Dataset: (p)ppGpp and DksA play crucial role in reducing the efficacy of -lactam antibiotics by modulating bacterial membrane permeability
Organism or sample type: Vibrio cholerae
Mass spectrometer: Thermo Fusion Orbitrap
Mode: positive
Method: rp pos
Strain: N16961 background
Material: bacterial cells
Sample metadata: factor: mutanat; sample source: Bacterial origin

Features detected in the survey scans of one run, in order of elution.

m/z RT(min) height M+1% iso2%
291.1931 10.38 2.8e4 - -
723.9976 10.38 2.5e4 - -
522.5972 10.38 2.3e4 45 -
396.3323 10.38 2.0e4 - -
335.2791 10.38 1.6e4 - -
686.4395 10.38 1.6e4 - -
354.3733 10.38 1.5e4 - -
339.2532 10.38 1.5e4 - -
423.3319 10.38 1.4e4 - -
505.3898 10.38 1.2e4 - -
209.1900 10.38 9.5e3 - -
223.0637 10.38 9.0e3 - -
484.3845 10.41 4.0e4 - -
758.5691 10.41 3.9e4 49 -
528.4108 10.41 3.7e4 - -
572.4371 10.41 3.7e4 - -
445.3138 10.41 3.6e4 - -
489.3400 10.41 3.5e4 - -
616.4631 10.41 3.5e4 - -
621.4185 10.41 3.3e4 - -
370.7577 10.41 3.3e4 - -
577.3923 10.41 3.1e4 - -
660.4896 10.41 2.6e4 - -
440.3586 10.41 2.5e4 - -
533.3661 10.41 2.4e4 - -
714.5075 10.41 2.3e4 - -
759.4478 10.41 2.2e4 51 -
647.4651 10.41 1.9e4 - -
731.4814 10.41 1.8e4 61 -
168.9802 10.41 1.7e4 - -
790.4314 10.41 1.6e4 - -
485.8542 10.41 1.6e4 - -
697.4918 10.41 1.5e4 - -
610.6128 10.41 1.5e4 - -
383.7655 10.41 1.5e4 - -
559.5173 10.41 1.4e4 - -
444.4049 10.41 1.4e4 - -
303.1956 10.41 1.3e4 - -
273.2213 10.41 1.3e4 - -
798.5333 10.41 1.2e4 - -
